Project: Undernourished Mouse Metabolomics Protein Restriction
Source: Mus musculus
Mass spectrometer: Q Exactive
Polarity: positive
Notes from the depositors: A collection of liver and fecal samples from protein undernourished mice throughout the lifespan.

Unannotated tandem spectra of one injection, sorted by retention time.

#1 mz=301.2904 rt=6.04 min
Vs [70-100%]: 240.236
M [10-30%]: 57.071,301.289
W [0-10%]: 58.066,71.087,74.098,81.071,83.087,85.103,95.087,109.103,123.119,183.177,256.808

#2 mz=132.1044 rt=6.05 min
Vs [70-100%]: 86.098
S [30-70%]: 88.006
M [10-30%]: 89.003,97.011,98.009
W [0-10%]: 69.071,75.077,79.000,79.998,106.017,115.966,117.962,118.970,132.104

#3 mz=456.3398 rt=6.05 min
Vs [70-100%]: 85.030,456.340
M [10-30%]: 60.082,121.103
W [0-10%]: 67.055,69.071,79.056,81.071,93.071,95.087,107.087,135.119,144.104,277.221

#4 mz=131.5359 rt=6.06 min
Vs [70-100%]: 86.098
S [30-70%]: 88.006
M [10-30%]: 97.011
W [0-10%]: 69.071,69.930,69.995,79.000,88.114,89.117,98.929,100.016,106.017,115.966,116.974

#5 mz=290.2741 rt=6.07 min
Vs [70-100%]: 290.274
S [30-70%]: 88.077,242.252
W [0-10%]: 56.051,57.071,58.066,60.046,71.087,74.061,85.103,86.061,118.088,122.083,272.262

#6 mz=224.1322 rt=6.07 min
Vs [70-100%]: 224.132
S [30-70%]: 93.071,165.058
M [10-30%]: 58.066,79.056,91.056,113.966,121.067
W [0-10%]: 60.082,95.051,119.051,141.961,155.977,159.972

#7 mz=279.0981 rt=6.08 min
Vs [70-100%]: 279.098
S [30-70%]: 219.061
M [10-30%]: 149.026,201.050
W [0-10%]: 58.975,62.095,81.071,95.950,108.047,169.917,171.039,173.054,184.128,204.046

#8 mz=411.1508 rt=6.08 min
Vs [70-100%]: 107.051
M [10-30%]: 179.037,193.053,287.096,299.097
W [0-10%]: 95.051,141.057,147.046,153.057,167.037,177.058,181.052,305.108,317.105

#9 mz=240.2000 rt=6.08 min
Vs [70-100%]: 95.087
S [30-70%]: 67.055,81.071,121.103,223.173
M [10-30%]: 55.055,69.071,79.055,83.087,93.071,107.087,109.103,187.151,240.200

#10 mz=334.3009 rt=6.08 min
Vs [70-100%]: 334.301
S [30-70%]: 88.077,242.252
M [10-30%]: 286.278
W [0-10%]: 56.051,57.071,58.066,72.883,74.061,88.119,97.067,104.073,132.104,274.097

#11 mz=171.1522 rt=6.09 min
Vs [70-100%]: 72.046,89.072,171.152
M [10-30%]: 55.055,83.087
W [0-10%]: 111.082,148.979

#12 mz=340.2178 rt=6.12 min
Vs [70-100%]: 57.071
M [10-30%]: 147.119,221.121,249.189,267.198,277.185,295.195
W [0-10%]: 109.067,119.088,123.083,133.103,149.098,151.151,327.737

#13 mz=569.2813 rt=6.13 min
Vs [70-100%]: 88.041
M [10-30%]: 79.056,91.056,105.072,480.231,569.280
W [0-10%]: 67.055,70.030,81.071,93.071,117.072,119.088,131.088,391.182

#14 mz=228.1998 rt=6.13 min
Vs [70-100%]: 95.087
S [30-70%]: 55.055,67.055,81.071,83.087,109.103,118.969,119.977,163.967,175.151
M [10-30%]: 69.071,97.103,116.954,193.162

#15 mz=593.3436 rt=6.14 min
Vs [70-100%]: 180.105
S [30-70%]: 303.175
M [10-30%]: 124.078
W [0-10%]: 96.082,120.083,121.091,136.078,138.094,162.094,164.073,343.171,344.177,468.257,593.344

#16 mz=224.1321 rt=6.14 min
Vs [70-100%]: 224.132
S [30-70%]: 93.071,165.057
M [10-30%]: 58.066,79.056,91.056,121.067
W [0-10%]: 60.082,95.051,113.966,119.051,141.961,155.977,159.972

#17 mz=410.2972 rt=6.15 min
Vs [70-100%]: 410.297
S [30-70%]: 67.055
M [10-30%]: 60.082,81.071,91.056,93.071,109.103,119.088,133.104,189.167
W [0-10%]: 79.055,85.030,95.087,107.087

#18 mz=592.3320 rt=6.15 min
Vs [70-100%]: 180.105,343.171
S [30-70%]: 136.078,344.175
M [10-30%]: 124.078,164.073,181.109,303.173,468.256,592.330
W [0-10%]: 138.094,301.159,304.178,467.248

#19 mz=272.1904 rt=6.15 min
Vs [70-100%]: 195.141,255.163
M [10-30%]: 57.071,95.087,109.103,111.046,137.099,139.078,149.135,151.151,254.215,254.253
W [0-10%]: 107.087,167.146

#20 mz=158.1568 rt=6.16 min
Vs [70-100%]: 158.157
S [30-70%]: 102.093
M [10-30%]: 57.071
W [0-10%]: 53.003,69.960,74.061,86.098,95.087,112.114,116.109

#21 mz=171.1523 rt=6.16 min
Vs [70-100%]: 72.046,89.072,171.152
M [10-30%]: 55.055,83.087
W [0-10%]: 73.037,104.851,111.083

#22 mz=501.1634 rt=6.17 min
Vs [70-100%]: 107.051
S [30-70%]: 407.118
M [10-30%]: 84.082,165.021,177.021,195.032,313.075,395.119
W [0-10%]: 79.056,109.030,151.041,255.069,271.064,301.076

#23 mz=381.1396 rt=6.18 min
Vs [70-100%]: 107.051
S [30-70%]: 181.053,287.096
M [10-30%]: 139.041,163.042,275.096
W [0-10%]: 79.055,105.046,149.063,169.053,193.053,269.084,275.123,287.128

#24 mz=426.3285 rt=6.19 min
Vs [70-100%]: 355.269
S [30-70%]: 373.279
M [10-30%]: 105.072,119.088,145.103,159.120,213.167
W [0-10%]: 81.071,95.087,107.087,133.103,147.119,157.104,337.260

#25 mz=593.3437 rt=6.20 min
Vs [70-100%]: 180.105
S [30-70%]: 303.175
M [10-30%]: 124.078
W [0-10%]: 96.082,120.083,121.091,136.078,136.114,138.094,162.094,164.073,343.171,344.178,468.256

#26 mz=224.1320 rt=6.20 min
Vs [70-100%]: 93.071,224.132
S [30-70%]: 165.057
M [10-30%]: 58.066,60.082,79.055,91.056,113.966,121.067
W [0-10%]: 119.051,141.961,155.977,159.972,200.975

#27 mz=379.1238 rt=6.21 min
Vs [70-100%]: 165.021,285.081
S [30-70%]: 273.080
M [10-30%]: 107.051,183.032
W [0-10%]: 54.080,55.019,79.055,147.046,153.021,157.944,182.951,191.036

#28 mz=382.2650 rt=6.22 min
Vs [70-100%]: 107.051
S [30-70%]: 108.054,288.099
M [10-30%]: 139.041,140.044,163.042,164.045,165.094,181.053,182.056,276.100,287.095,301.185,319.196

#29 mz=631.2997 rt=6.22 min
Vs [70-100%]: 631.300
S [30-70%]: 341.131
M [10-30%]: 329.130
W [0-10%]: 67.888,69.967,131.888,155.056

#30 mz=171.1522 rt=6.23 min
Vs [70-100%]: 72.046,89.072,171.152
M [10-30%]: 55.055,83.087
W [0-10%]: 100.114,111.082,161.028,165.052

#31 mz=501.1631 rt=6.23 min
Vs [70-100%]: 107.051
S [30-70%]: 407.119
M [10-30%]: 109.030,151.042,165.021,177.021,195.032,313.074,395.121
W [0-10%]: 79.055,139.041,191.037,271.064,301.075

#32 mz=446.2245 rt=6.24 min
Vs [70-100%]: 119.088
M [10-30%]: 69.035,107.087,111.046,129.057,133.067,135.083,147.068
W [0-10%]: 57.035,83.051,93.071,105.071,295.124,429.195

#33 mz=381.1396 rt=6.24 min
Vs [70-100%]: 107.051
S [30-70%]: 181.053,287.096
M [10-30%]: 139.041,163.042,275.096
W [0-10%]: 70.072,79.056,108.073,169.052,193.053,253.112

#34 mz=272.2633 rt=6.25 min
Vs [70-100%]: 254.252
M [10-30%]: 55.055,56.051,67.055,69.071,81.071,224.241
W [0-10%]: 57.071,79.056,82.066,83.087,93.071,95.087,236.241

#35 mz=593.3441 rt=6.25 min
Vs [70-100%]: 180.105
S [30-70%]: 303.175
M [10-30%]: 124.078
W [0-10%]: 96.082,120.083,121.091,136.078,138.093,164.073,285.164,343.170,344.178,468.256,593.346

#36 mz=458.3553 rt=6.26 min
Vs [70-100%]: 85.030,458.354
M [10-30%]: 60.082
W [0-10%]: 55.920,57.071,69.071,81.072,90.970,95.087,107.087,130.843,315.259,391.890,449.535

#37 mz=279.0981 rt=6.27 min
Vs [70-100%]: 279.098
S [30-70%]: 149.026,219.060
M [10-30%]: 201.050
W [0-10%]: 52.957,57.071,71.906,92.051,95.051,124.089,173.054,225.769,260.732

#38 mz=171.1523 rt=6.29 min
Vs [70-100%]: 72.046,89.072,171.152
M [10-30%]: 55.055,83.087
W [0-10%]: 148.979,159.049

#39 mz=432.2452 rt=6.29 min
Vs [70-100%]: 105.072
M [10-30%]: 93.071,121.067
W [0-10%]: 69.035,111.045,136.147,267.127,387.188,428.725

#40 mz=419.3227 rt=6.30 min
Vs [70-100%]: 71.087,149.026
S [30-70%]: 57.071,85.102
W [0-10%]: 335.038,409.732

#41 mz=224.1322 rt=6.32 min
Vs [70-100%]: 224.132
S [30-70%]: 93.071,165.057
M [10-30%]: 58.066,79.055,91.056,113.966,121.067,159.972
W [0-10%]: 60.082,95.051,119.051,141.961,200.976

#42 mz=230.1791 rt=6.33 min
Vs [70-100%]: 57.071
M [10-30%]: 141.093,213.152
W [0-10%]: 58.066,62.937,69.071,99.082,109.066,111.082,120.967,121.975,127.077,151.099,171.969

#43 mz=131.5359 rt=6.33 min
Vs [70-100%]: 86.098
S [30-70%]: 88.006
M [10-30%]: 97.011,115.966
W [0-10%]: 69.071,79.000,87.006,89.117,116.974

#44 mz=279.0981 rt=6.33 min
Vs [70-100%]: 279.098
S [30-70%]: 149.026,219.060
M [10-30%]: 201.050
W [0-10%]: 81.071,109.008,124.089,173.054,204.047

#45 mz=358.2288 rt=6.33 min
Vs [70-100%]: 57.071
S [30-70%]: 239.131,295.194
M [10-30%]: 221.120,249.189,267.200,277.185
W [0-10%]: 119.088,123.082,133.104,149.099,233.809

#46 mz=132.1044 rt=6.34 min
Vs [70-100%]: 86.098
S [30-70%]: 88.006
M [10-30%]: 89.003,97.011
W [0-10%]: 69.071,79.000,79.998,94.875,98.009,115.966,116.974,117.961,132.104

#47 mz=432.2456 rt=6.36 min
Vs [70-100%]: 105.072
M [10-30%]: 93.071,121.067
W [0-10%]: 69.035,79.055,83.050,85.030,111.046,119.051,129.057,147.068,267.127,273.039,387.186

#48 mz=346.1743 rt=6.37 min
Vs [70-100%]: 179.146
M [10-30%]: 123.083,346.174
W [0-10%]: 81.071,90.023,109.066,123.131,126.024,133.103

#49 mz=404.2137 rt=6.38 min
Vs [70-100%]: 105.072
S [30-70%]: 121.067
M [10-30%]: 69.035,93.072
W [0-10%]: 79.055,83.051,85.030,97.066,99.045,111.046,129.057,216.260,267.126,387.185

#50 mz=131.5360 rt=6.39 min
Vs [70-100%]: 86.098,88.006
S [30-70%]: 97.011
M [10-30%]: 115.966
W [0-10%]: 60.045,60.895,64.889,69.071,79.000,89.003,89.117,111.022,116.974

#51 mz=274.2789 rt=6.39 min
Vs [70-100%]: 60.046,256.267,274.278
M [10-30%]: 55.055,67.055,69.071,81.071,83.087,95.087,109.103,226.256
W [0-10%]: 57.071,97.103,238.256

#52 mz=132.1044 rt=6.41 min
Vs [70-100%]: 86.098
S [30-70%]: 88.006,89.003
M [10-30%]: 97.011,98.009,115.966
W [0-10%]: 69.071,79.000,79.998,100.016,116.974,117.962,118.970,132.104

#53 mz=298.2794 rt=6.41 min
Vs [70-100%]: 280.268
M [10-30%]: 55.055,56.051,67.055,69.071,81.071,95.087
W [0-10%]: 79.056,82.066,83.087,93.072,109.103,250.256,262.256

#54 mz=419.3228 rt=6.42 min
Vs [70-100%]: 71.087,149.026
S [30-70%]: 57.071,85.103
W [0-10%]: 60.088,70.951,72.051,112.939,245.815

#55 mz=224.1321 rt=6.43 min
Vs [70-100%]: 93.071,224.132
S [30-70%]: 165.057
M [10-30%]: 58.066,79.056,91.056,113.966,121.067
W [0-10%]: 60.082,97.970,119.051,141.961,155.977,159.972

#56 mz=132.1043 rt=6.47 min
Vs [70-100%]: 86.098
S [30-70%]: 88.006,89.003
M [10-30%]: 97.011,98.009
W [0-10%]: 69.071,79.000,79.998,115.966,116.974,116.989,117.961,118.970,132.104

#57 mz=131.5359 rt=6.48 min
Vs [70-100%]: 86.098,88.006
M [10-30%]: 97.011,115.966
W [0-10%]: 69.071,79.000,91.007,116.974,119.937

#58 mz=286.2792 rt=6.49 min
Vs [70-100%]: 268.268
M [10-30%]: 55.055,56.051,67.055
W [0-10%]: 57.071,69.071,79.056,81.071,82.067,83.087,93.071,95.087,238.256,250.257

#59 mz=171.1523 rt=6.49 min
Vs [70-100%]: 72.046,89.072,171.152
S [30-70%]: 83.087
M [10-30%]: 55.055
W [0-10%]: 53.956,69.071,106.873,108.882,148.981

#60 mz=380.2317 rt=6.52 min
Vs [70-100%]: 75.028,151.078
S [30-70%]: 191.110,230.161
M [10-30%]: 69.071,92.054,95.087,111.119,139.114,271.174,380.234
W [0-10%]: 123.083,177.094,242.162
